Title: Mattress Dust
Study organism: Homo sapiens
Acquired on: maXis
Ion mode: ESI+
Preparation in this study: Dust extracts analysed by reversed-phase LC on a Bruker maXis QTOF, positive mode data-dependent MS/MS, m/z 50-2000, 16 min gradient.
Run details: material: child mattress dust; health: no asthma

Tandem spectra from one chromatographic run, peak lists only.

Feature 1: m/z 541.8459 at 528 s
133.088 10 | 144.074 11 | 177.113 7 | 541.846 100

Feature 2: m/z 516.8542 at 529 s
102.067 17 | 124.079 23 | 133.085 100 | 144.077 30 | 166.090 41 | 177.110 65 | 178.112 27 | 188.104 19 | 282.275 16 | 289.164 23 | 333.191 32 | 375.200 21 | 377.218 42 | 399.275 22 | 419.233 18 | 421.243 22 | 463.233 14 | 507.276 21

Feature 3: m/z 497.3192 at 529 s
133.086 8 | 144.076 5 | 166.091 2 | 177.112 4 | 221.139 4 | 287.142 2 | 289.164 4 | 333.188 5 | 334.183 3 | 375.204 3 | 377.215 4 | 413.289 2 | 419.234 2 | 457.315 2 | 481.259 2 | 494.307 5 | 494.801 5 | 495.311 3 | 497.318 100

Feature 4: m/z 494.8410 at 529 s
89.060 11 | 133.085 100 | 144.077 46 | 166.090 23 | 177.111 67 | 188.102 17 | 221.137 26 | 289.163 23 | 331.173 16 | 333.187 52 | 334.193 11 | 357.225 11 | 377.212 31 | 399.272 11 | 427.199 21 | 479.247 10 | 481.263 16

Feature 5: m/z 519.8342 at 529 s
133.089 9 | 144.078 10 | 162.991 6 | 166.090 4 | 177.109 8 | 282.277 13 | 283.274 7 | 359.207 5 | 517.367 29 | 519.833 100

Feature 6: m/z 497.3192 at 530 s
133.086 4 | 144.077 8 | 166.089 4 | 177.111 9 | 188.104 3 | 221.139 3 | 289.164 4 | 309.202 2 | 331.176 4 | 333.188 7 | 377.218 5 | 399.280 3 | 419.235 3 | 427.205 3 | 463.251 2 | 481.255 3 | 482.270 2 | 494.303 4 | 495.316 4 | 497.318 100

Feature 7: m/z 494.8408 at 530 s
133.086 72 | 144.078 80 | 166.088 49 | 177.111 100 | 178.117 17 | 232.134 18 | 282.275 19 | 289.161 29 | 331.170 19 | 333.190 49 | 334.175 22 | 377.212 43 | 420.232 18 | 463.243 19 | 481.271 37

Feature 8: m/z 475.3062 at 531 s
133.085 8 | 144.076 3 | 166.084 2 | 177.112 5 | 178.115 3 | 221.141 5 | 282.277 4 | 287.147 2 | 289.166 3 | 311.291 2 | 331.178 2 | 333.187 11 | 375.209 2 | 377.212 5 | 419.232 2 | 463.251 2 | 472.296 5 | 472.794 3 | 473.343 18 | 475.303 100

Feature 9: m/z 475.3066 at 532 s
133.085 6 | 144.077 5 | 166.089 3 | 177.112 6 | 199.095 3 | 282.277 9 | 283.280 3 | 289.162 4 | 333.187 4 | 377.212 5 | 421.241 3 | 435.223 3 | 472.297 4 | 472.795 5 | 473.347 11 | 475.304 100

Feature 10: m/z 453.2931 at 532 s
144.075 7 | 166.091 4 | 177.114 4 | 289.159 3 | 333.192 6 | 370.302 3 | 377.220 4 | 437.232 3 | 450.788 4 | 451.298 3 | 453.293 100

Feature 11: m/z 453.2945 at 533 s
133.085 5 | 173.083 4 | 177.112 6 | 289.159 5 | 333.190 5 | 369.302 5 | 370.308 7 | 371.309 5 | 377.217 6 | 450.279 8 | 450.791 6 | 451.295 4 | 453.294 100

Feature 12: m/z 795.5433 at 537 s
795.543 100
